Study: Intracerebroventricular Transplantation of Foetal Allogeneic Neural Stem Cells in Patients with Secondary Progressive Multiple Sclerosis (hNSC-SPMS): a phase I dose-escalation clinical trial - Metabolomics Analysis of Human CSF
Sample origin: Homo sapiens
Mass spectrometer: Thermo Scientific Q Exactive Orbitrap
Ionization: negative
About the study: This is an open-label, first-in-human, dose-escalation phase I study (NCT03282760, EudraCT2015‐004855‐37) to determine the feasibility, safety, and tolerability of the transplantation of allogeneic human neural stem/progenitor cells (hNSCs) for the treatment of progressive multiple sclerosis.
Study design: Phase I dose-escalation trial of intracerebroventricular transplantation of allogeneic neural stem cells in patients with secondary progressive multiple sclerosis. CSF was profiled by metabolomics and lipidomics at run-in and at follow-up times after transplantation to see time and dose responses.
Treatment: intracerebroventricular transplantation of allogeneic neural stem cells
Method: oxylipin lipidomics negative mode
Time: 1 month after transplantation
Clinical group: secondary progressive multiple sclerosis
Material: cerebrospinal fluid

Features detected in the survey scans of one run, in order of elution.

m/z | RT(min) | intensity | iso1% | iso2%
511.0620 | 5.32 | 7.2e4 | - | -
575.0703 | 5.32 | 6.6e4 | - | -
311.0990 | 5.32 | 6.4e4 | - | -
590.0863 | 5.32 | 2.0e5 | - | -
599.1144 | 5.32 | 1.1e5 | - | -
189.0075 | 5.32 | 9.8e4 | - | -
180.9722 | 5.32 | 6.1e4 | - | -
567.0886 | 5.33 | 2.5e5 | 59 | 39
299.2589 | 5.33 | 4.5e4 | - | -
431.0325 | 5.33 | 1.8e5 | - | -
265.1474 | 5.33 | 9.9e4 | - | -
433.0114 | 5.33 | 9.5e4 | - | -
595.1010 | 5.33 | 8.1e4 | - | -
326.1876 | 5.33 | 8.1e4 | - | -
451.0227 | 5.33 | 6.9e4 | - | -
730.1788 | 5.33 | 5.4e4 | - | -
164.8204 | 5.33 | 5.4e4 | - | -
651.0864 | 5.33 | 5.3e4 | - | -
517.0307 | 5.33 | 4.2e4 | - | -
285.0822 | 5.33 | 4.1e4 | - | -
169.0974 | 5.33 | 3.8e4 | - | -
433.0296 | 5.33 | 3.6e4 | - | -
508.0304 | 5.33 | 3.3e4 | - | -
171.0191 | 5.33 | 2.1e4 | - | -
649.0885 | 5.34 | 6.3e4 | - | -
164.0819 | 5.34 | 4.6e4 | - | -
144.0655 | 5.34 | 2.4e4 | - | -
215.1284 | 5.34 | 2.2e4 | - | -
317.0546 | 5.34 | 2.1e4 | - | -
300.0253 | 5.35 | 2.2e5 | - | -
238.9562 | 5.35 | 3.9e4 | - | -
222.9333 | 5.35 | 3.4e4 | - | -
182.0815 | 5.35 | 2.5e4 | - | -
195.1133 | 5.35 | 2.2e4 | - | -
721.1290 | 5.35 | 2.1e4 | - | -
154.0499 | 5.35 | 2.0e4 | - | -
301.0231 | 5.35 | 1.7e5 | - | -
233.0279 | 5.35 | 2.2e4 | - | -
557.0591 | 5.37 | 3.4e4 | 54 | -
433.1031 | 5.37 | 2.8e4 | - | -
317.1062 | 5.37 | 2.6e4 | - | -
239.1645 | 5.37 | 2.4e4 | - | -
158.8921 | 5.37 | 2.1e4 | - | -
393.1721 | 5.37 | 2.6e4 | - | -
659.0819 | 5.37 | 2.2e4 | - | -
729.1786 | 5.38 | 5.9e4 | - | -
661.0256 | 5.38 | 2.8e4 | 46 | -
525.0790 | 5.38 | 2.5e4 | - | -
589.0868 | 5.38 | 1.2e5 | 53 | 74
554.1099 | 5.38 | 4.7e4 | - | -
643.1413 | 5.38 | 3.7e4 | 59 | 46
537.0968 | 5.38 | 2.0e4 | - | -
509.0643 | 5.39 | 2.2e5 | 42 | 24
391.0195 | 5.39 | 1.2e5 | 33 | 20
531.0464 | 5.39 | 1.2e5 | 37 | 23
553.1094 | 5.39 | 7.6e4 | - | -
433.0663 | 5.39 | 5.9e4 | 31 | 22
467.0523 | 5.39 | 4.6e4 | - | -
437.0250 | 5.39 | 4.1e4 | - | -
535.0982 | 5.39 | 4.0e4 | - | -
318.9799 | 5.39 | 3.3e4 | - | -
491.0903 | 5.39 | 3.2e4 | - | -
536.0983 | 5.39 | 2.5e4 | - | -
138.0549 | 5.39 | 2.2e4 | - | -
361.0269 | 5.39 | 2.0e4 | - | -
736.0352 | 5.39 | 1.9e4 | - | -
667.0481 | 5.39 | 2.1e5 | 57 | 40
418.9584 | 5.39 | 1.3e5 | 44 | 25
662.0557 | 5.39 | 3.7e4 | 53 | -
527.0206 | 5.39 | 3.2e4 | 48 | -
576.9971 | 5.39 | 3.0e4 | - | -
689.0308 | 5.39 | 2.2e4 | 65 | -
616.1047 | 5.39 | 2.0e4 | - | -
759.0437 | 5.40 | 7.8e4 | 69 | 35
713.0533 | 5.40 | 7.6e4 | 60 | 45
689.0924 | 5.40 | 6.9e4 | 55 | 41
403.0921 | 5.40 | 2.2e4 | - | -
735.0356 | 5.41 | 4.4e4 | - | -
374.0627 | 5.41 | 3.0e4 | - | -
683.0930 | 5.41 | 2.4e4 | - | -
137.0708 | 5.41 | 4.5e4 | - | -
497.0929 | 5.42 | 1.3e5 | - | -
655.0683 | 5.42 | 2.2e4 | - | -
643.0858 | 5.42 | 2.0e4 | - | -
439.2830 | 5.43 | 4.2e4 | - | -
569.0672 | 5.43 | 3.1e4 | 44 | -
125.0708 | 5.43 | 2.5e4 | - | -
433.0112 | 5.43 | 1.9e5 | 32 | 23
649.0889 | 5.43 | 1.4e5 | 57 | 66
271.2280 | 5.43 | 1.1e5 | 19 | -
591.0495 | 5.43 | 4.5e4 | 50 | 33
773.0951 | 5.43 | 4.0e4 | 59 | 41
156.8938 | 5.43 | 3.2e4 | - | -
141.0658 | 5.43 | 2.7e4 | - | -
595.1017 | 5.44 | 2.3e5 | 54 | 36
451.0228 | 5.44 | 1.2e5 | 37 | 24
153.0659 | 5.44 | 2.0e4 | - | -
411.3480 | 5.44 | 2.0e4 | - | -
493.0697 | 5.45 | 1.0e5 | 43 | 26
505.0511 | 5.45 | 6.1e4 | 47 | -
457.3174 | 5.45 | 3.2e4 | - | -
615.0743 | 5.45 | 3.1e4 | - | -
573.0901 | 5.45 | 2.9e4 | 46 | 75
537.1141 | 5.45 | 2.6e4 | - | -
168.1021 | 5.45 | 1.9e4 | - | -
659.4017 | 5.45 | 3.6e4 | 35 | -
379.1562 | 5.45 | 2.4e4 | - | -
369.3009 | 5.45 | 2.3e4 | - | -
654.4589 | 5.45 | 2.1e4 | 50 | -
295.1893 | 5.46 | 4.6e4 | - | -
489.2777 | 5.46 | 2.6e4 | - | -
227.2013 | 5.46 | 9.5e4 | 17 | -
223.3751 | 5.47 | 5.8e4 | - | -
239.4444 | 5.47 | 4.8e4 | - | -
222.6794 | 5.48 | 5.2e4 | - | -
761.1318 | 5.48 | 4.2e4 | 60 | 59
238.6725 | 5.48 | 4.2e4 | - | -
755.1331 | 5.48 | 3.9e4 | - | -
185.0995 | 5.48 | 1.9e4 | - | -
490.9963 | 5.48 | 1.9e5 | 42 | 27
739.0878 | 5.48 | 1.4e5 | 65 | 45
717.1055 | 5.48 | 1.1e5 | 58 | 41
224.0321 | 5.48 | 1.0e5 | - | -
649.0354 | 5.48 | 8.3e4 | 61 | 40
734.0958 | 5.48 | 6.7e4 | 68 | 58
159.0085 | 5.48 | 5.5e4 | - | -
307.0471 | 5.48 | 5.1e4 | - | -
641.1072 | 5.48 | 4.2e4 | 63 | -
128.0341 | 5.48 | 2.5e4 | - | -
165.0658 | 5.48 | 2.1e4 | - | -
721.1289 | 5.49 | 1.8e5 | 67 | 76
691.4280 | 5.49 | 4.8e4 | 49 | -
233.0280 | 5.49 | 4.6e4 | - | -
597.0805 | 5.49 | 4.3e4 | - | -
123.0551 | 5.49 | 3.9e4 | - | -
598.0802 | 5.49 | 2.7e4 | - | -
122.0347 | 5.49 | 2.3e4 | - | -
433.3323 | 5.49 | 2.2e4 | - | -
568.3623 | 5.50 | 6.6e4 | 35 | -
102.9554 | 5.50 | 2.8e4 | - | -
685.4177 | 5.50 | 2.7e4 | - | -
167.0816 | 5.50 | 2.0e4 | - | -
579.0704 | 5.50 | 1.9e4 | - | -
557.4787 | 5.51 | 2.6e4 | - | -
327.2331 | 5.51 | 1.8e5 | 25 | -
659.0272 | 5.51 | 1.1e5 | 52 | 43
731.0671 | 5.51 | 8.3e4 | 73 | 44
299.2591 | 5.51 | 4.1e4 | - | -
316.9481 | 5.51 | 3.8e4 | - | -
613.5415 | 5.51 | 3.6e4 | - | -
116.9196 | 5.51 | 2.7e4 | - | -
395.2203 | 5.51 | 2.5e4 | - | -
429.1949 | 5.51 | 2.2e4 | - | -
585.5103 | 5.52 | 5.3e4 | 44 | -
643.0858 | 5.52 | 4.2e4 | 61 | 40
470.1979 | 5.52 | 2.1e4 | - | -
297.2437 | 5.53 | 8.9e4 | 16 | -
655.0684 | 5.53 | 4.4e4 | - | -
656.0692 | 5.53 | 3.7e4 | 44 | -
343.0528 | 5.53 | 2.5e4 | - | -
583.0283 | 5.53 | 2.2e4 | - | -
443.3014 | 5.53 | 1.9e4 | - | -
613.0761 | 5.54 | 2.0e5 | 56 | 37
717.4439 | 5.54 | 3.3e4 | - | -
651.0516 | 5.54 | 3.3e4 | 46 | -
659.0830 | 5.54 | 2.5e4 | - | -
650.0555 | 5.54 | 2.4e4 | - | -
133.0396 | 5.54 | 2.1e4 | - | -
282.9949 | 5.55 | 9.6e4 | - | -
499.0899 | 5.55 | 7.9e4 | - | -
302.0222 | 5.55 | 4.5e4 | - | -
433.0301 | 5.55 | 4.0e4 | 26 | -
283.9944 | 5.55 | 2.2e4 | - | -
161.8931 | 5.55 | 1.9e4 | - | -
557.0598 | 5.56 | 1.5e5 | 49 | 70
739.0877 | 5.56 | 1.4e5 | 70 | 45
785.0930 | 5.56 | 8.8e4 | 61 | 44
387.0974 | 5.56 | 8.8e4 | 35 | -
722.1306 | 5.56 | 6.3e4 | - | -
447.0820 | 5.56 | 6.0e4 | - | -
770.1324 | 5.56 | 1.9e4 | - | -
490.9966 | 5.57 | 2.6e5 | 39 | 27
723.1279 | 5.57 | 8.1e4 | 54 | 48
649.0356 | 5.57 | 5.4e4 | - | -
755.1331 | 5.57 | 4.7e4 | 65 | 50
463.0957 | 5.57 | 1.9e4 | - | -
761.1326 | 5.57 | 2.6e5 | 57 | 45
734.0963 | 5.57 | 1.2e5 | - | -
735.0967 | 5.57 | 9.0e4 | 69 | 35
775.1475 | 5.57 | 5.0e4 | 63 | 47
457.3174 | 5.57 | 4.8e4 | - | -
641.1075 | 5.57 | 4.1e4 | - | -
163.0605 | 5.57 | 4.0e4 | - | -
759.1143 | 5.57 | 4.0e4 | 55 | -
775.1836 | 5.57 | 4.0e4 | 51 | 50
525.0786 | 5.57 | 3.7e4 | - | -
748.1472 | 5.57 | 3.3e4 | - | -
627.0560 | 5.57 | 2.6e4 | - | -
740.1217 | 5.57 | 2.3e4 | - | -
565.0170 | 5.57 | 2.0e4 | - | -
628.0566 | 5.57 | 1.9e4 | - | -
657.0472 | 5.58 | 9.1e4 | 50 | 33
611.1147 | 5.58 | 6.3e4 | 47 | 36
223.3755 | 5.58 | 4.1e4 | - | -
239.4451 | 5.58 | 3.1e4 | - | -
729.0869 | 5.58 | 2.9e4 | - | -
165.2612 | 5.58 | 2.4e4 | - | -
423.1929 | 5.58 | 2.3e4 | - | -
238.6719 | 5.58 | 2.1e4 | - | -
463.2340 | 5.59 | 6.7e4 | - | -
583.1186 | 5.59 | 5.2e4 | 52 | -
115.0387 | 5.59 | 4.1e4 | - | -
504.1508 | 5.59 | 4.0e4 | - | -
474.1919 | 5.59 | 3.6e4 | - | -
659.5474 | 5.59 | 3.6e4 | - | -
227.1651 | 5.59 | 3.5e4 | - | -
242.1760 | 5.59 | 3.4e4 | - | -
270.2156 | 5.59 | 2.1e4 | - | -
586.5137 | 5.59 | 1.9e4 | - | -
537.1141 | 5.60 | 2.8e5 | 41 | 32
375.0245 | 5.60 | 2.4e5 | 23 | 15
509.0103 | 5.60 | 1.0e5 | 49 | 29
407.2652 | 5.60 | 9.2e4 | - | -
429.1951 | 5.60 | 8.4e4 | - | -
470.1978 | 5.60 | 7.9e4 | - | -
421.0296 | 5.60 | 7.9e4 | - | -
451.0580 | 5.60 | 7.2e4 | - | -
573.0902 | 5.60 | 6.9e4 | - | -
191.0190 | 5.60 | 6.8e4 | - | -
302.9850 | 5.60 | 6.4e4 | - | -
519.1033 | 5.60 | 5.6e4 | 35 | -
575.0877 | 5.60 | 5.4e4 | 40 | -
515.0516 | 5.60 | 5.4e4 | - | -
185.1176 | 5.60 | 4.3e4 | - | -
505.1498 | 5.60 | 4.3e4 | - | -
345.0321 | 5.60 | 3.8e4 | - | -
418.9593 | 5.60 | 3.8e4 | - | -
506.1504 | 5.60 | 3.5e4 | - | -
257.1757 | 5.60 | 3.4e4 | - | -
383.1023 | 5.60 | 3.3e4 | - | -
472.1604 | 5.60 | 2.6e4 | - | -
469.1612 | 5.60 | 2.4e4 | - | -
600.1099 | 5.60 | 2.2e4 | - | -
491.1553 | 5.60 | 2.2e4 | - | -
613.5409 | 5.60 | 2.2e4 | - | -
187.1333 | 5.60 | 2.1e4 | - | -
411.1583 | 5.60 | 3.7e4 | - | -
303.2331 | 5.61 | 1.2e5 | - | -
253.2171 | 5.61 | 1.3e5 | - | -
143.0451 | 5.61 | 5.8e4 | - | -
283.2642 | 5.62 | 2.7e5 | - | -
537.1330 | 5.62 | 2.1e5 | - | -
241.2170 | 5.62 | 1.2e5 | - | -
340.2031 | 5.62 | 9.5e4 | - | -
151.0501 | 5.62 | 7.0e4 | - | -
301.0231 | 5.62 | 3.0e5 | - | -
431.1228 | 5.62 | 2.7e5 | 32 | -
393.0701 | 5.62 | 2.6e5 | - | -
115.4046 | 5.62 | 2.4e5 | - | -
461.3906 | 5.62 | 2.2e5 | 41 | -
120.8254 | 5.62 | 2.0e5 | - | -
281.0157 | 5.62 | 1.9e5 | - | -
549.1308 | 5.62 | 1.8e5 | - | -
643.0856 | 5.62 | 1.2e5 | - | -
120.9416 | 5.62 | 1.2e5 | - | -
460.8498 | 5.62 | 9.7e4 | - | -
120.9595 | 5.62 | 8.4e4 | - | -
281.2487 | 5.62 | 7.9e4 | - | -
244.9975 | 5.62 | 7.5e4 | - | -
323.2204 | 5.62 | 7.5e4 | - | -
377.0029 | 5.62 | 6.5e4 | - | -
639.1270 | 5.63 | 2.0e5 | - | -
208.9756 | 5.63 | 1.8e5 | - | -
640.1279 | 5.63 | 1.5e5 | - | -
686.1706 | 5.63 | 1.4e5 | - | -
530.1353 | 5.63 | 9.3e4 | - | -
546.1315 | 5.63 | 8.2e4 | - | -
355.0337 | 5.63 | 7.9e4 | - | -
159.0652 | 5.63 | 5.1e4 | - | -
633.0566 | 5.63 | 2.7e5 | 41 | 59
301.0055 | 5.63 | 1.3e5 | - | -
550.1314 | 5.63 | 1.3e5 | - | -
555.0968 | 5.63 | 9.7e4 | - | -
560.1489 | 5.63 | 9.5e4 | - | -
226.9864 | 5.63 | 8.0e4 | - | -
529.1037 | 5.64 | 1.6e5 | - | -
653.0886 | 5.64 | 1.1e5 | - | -
579.1806 | 5.64 | 8.8e4 | - | -
505.9410 | 5.64 | 2.8e5 | - | -
513.1177 | 5.64 | 1.8e5 | - | -
449.0448 | 5.65 | 1.6e5 | 47 | -
525.0774 | 5.65 | 1.0e5 | - | -
134.8934 | 5.65 | 8.8e4 | - | -
570.0865 | 5.65 | 6.4e4 | - | -
195.0143 | 5.66 | 6.4e4 | - | -
583.1388 | 5.66 | 5.8e4 | - | -
491.0905 | 5.66 | 7.7e4 | - | -
367.2641 | 5.67 | 7.7e4 | - | -
422.1908 | 5.67 | 4.6e4 | - | -
511.0085 | 5.67 | 4.1e4 | - | -
509.0103 | 5.68 | 1.5e5 | - | -
241.0388 | 5.68 | 6.1e4 | - | -
315.0574 | 5.68 | 2.4e5 | - | -
581.0498 | 5.68 | 1.9e5 | 41 | 26
285.0648 | 5.68 | 1.7e5 | - | -
167.0191 | 5.68 | 1.7e5 | - | -
717.1064 | 5.68 | 1.3e5 | 39 | 39
490.9981 | 5.68 | 1.0e5 | - | -
734.0951 | 5.68 | 8.9e4 | - | -
169.0336 | 5.68 | 7.8e4 | - | -
583.0279 | 5.68 | 6.8e4 | - | -
378.2760 | 5.68 | 6.1e4 | - | -
243.0530 | 5.68 | 5.9e4 | - | -
207.0870 | 5.68 | 4.8e4 | - | -
118.9611 | 5.68 | 4.6e4 | - | -
736.0938 | 5.68 | 3.9e4 | - | -
361.0803 | 5.68 | 3.5e4 | - | -
138.0259 | 5.68 | 2.6e4 | - | -
433.1029 | 5.69 | 2.6e5 | 41 | 14
699.1866 | 5.69 | 2.3e5 | 53 | 34
300.0430 | 5.69 | 2.2e5 | - | -
707.0763 | 5.69 | 2.1e5 | 56 | 76
313.6574 | 5.69 | 2.0e5 | 22 | -
165.2609 | 5.69 | 1.9e5 | - | -
672.1480 | 5.69 | 1.8e5 | 45 | 50
136.0467 | 5.69 | 1.6e5 | - | -
164.8202 | 5.69 | 1.4e5 | - | -
312.5054 | 5.69 | 1.3e5 | - | -
211.0457 | 5.69 | 1.2e5 | - | -
137.0439 | 5.69 | 9.4e4 | - | -
227.0217 | 5.69 | 8.6e4 | - | -
150.9877 | 5.69 | 6.5e4 | - | -
239.4454 | 5.69 | 6.5e4 | - | -
133.0678 | 5.69 | 5.6e4 | - | -
223.3759 | 5.69 | 5.1e4 | - | -
713.2014 | 5.69 | 4.9e4 | - | -
222.6828 | 5.69 | 4.4e4 | - | -
156.9800 | 5.69 | 4.1e4 | - | -
445.3330 | 5.69 | 3.2e4 | - | -
312.4986 | 5.69 | 1.6e5 | - | -
164.8176 | 5.69 | 1.6e5 | - | -
210.0659 | 5.69 | 9.1e4 | - | -
499.3646 | 5.69 | 7.6e4 | - | -
326.1874 | 5.69 | 5.0e4 | - | -
301.0411 | 5.69 | 4.8e4 | - | -
222.6795 | 5.69 | 4.5e4 | - | -
238.6724 | 5.69 | 3.5e4 | - | -
283.0857 | 5.70 | 4.9e4 | - | -
187.0969 | 5.70 | 3.6e4 | - | -
299.2587 | 5.70 | 2.5e4 | - | -
745.1176 | 5.71 | 1.1e5 | 62 | 52
379.2688 | 5.71 | 3.7e4 | - | -
159.8928 | 5.71 | 3.0e4 | - | -
781.0956 | 5.71 | 2.1e4 | - | -
521.1371 | 5.73 | 1.7e5 | 40 | 23
613.0758 | 5.73 | 1.6e5 | 53 | 30
785.0545 | 5.73 | 1.5e5 | 54 | 63
432.0321 | 5.73 | 4.5e4 | - | -
789.0503 | 5.73 | 4.1e4 | - | -
749.0774 | 5.73 | 3.9e4 | - | -
433.0294 | 5.73 | 2.6e4 | - | -
795.1477 | 5.73 | 1.3e5 | 79 | 88
659.0272 | 5.74 | 1.7e5 | 54 | 43
669.1206 | 5.74 | 8.8e4 | - | -
670.1215 | 5.74 | 6.1e4 | - | -
641.0143 | 5.75 | 4.0e4 | 57 | -
597.0804 | 5.76 | 1.2e5 | 52 | 37
696.1470 | 5.76 | 2.5e5 | 63 | 52
701.1661 | 5.76 | 2.4e5 | 53 | 32
347.0111 | 5.76 | 1.5e5 | 19 | -
304.9643 | 5.76 | 1.5e5 | - | -
699.1484 | 5.76 | 1.2e5 | 59 | -
710.1651 | 5.76 | 1.2e5 | 52 | 38
589.0701 | 5.76 | 1.2e5 | 46 | -
539.0928 | 5.76 | 1.2e5 | 33 | -
465.0563 | 5.76 | 1.1e5 | 34 | -
771.1162 | 5.76 | 1.0e5 | 67 | 43
685.1130 | 5.76 | 8.3e4 | 58 | -
681.1511 | 5.76 | 7.9e4 | 60 | -
703.1421 | 5.76 | 7.3e4 | 59 | 37
715.1821 | 5.76 | 5.6e4 | 48 | -
477.3430 | 5.76 | 4.0e4 | - | -
520.8444 | 5.76 | 3.8e4 | - | -
274.9718 | 5.76 | 3.6e4 | - | -
725.1757 | 5.76 | 3.2e4 | - | -
593.4790 | 5.76 | 2.6e4 | - | -
714.1634 | 5.76 | 2.4e4 | - | -
423.0094 | 5.77 | 1.6e5 | 24 | -
389.0586 | 5.77 | 5.9e4 | - | -
414.9979 | 5.77 | 3.4e4 | - | -
754.1916 | 5.77 | 2.9e4 | - | -
301.0057 | 5.77 | 2.9e4 | - | -
350.9695 | 5.77 | 2.8e4 | - | -
232.9243 | 5.77 | 2.6e4 | - | -
133.0395 | 5.77 | 1.9e5 | - | -
463.0956 | 5.77 | 8.3e4 | 25 | -
571.1115 | 5.77 | 7.4e4 | 43 | 81
739.1919 | 5.77 | 4.0e4 | - | -
433.0113 | 5.77 | 3.0e4 | - | -
221.1290 | 5.77 | 2.3e4 | - | -
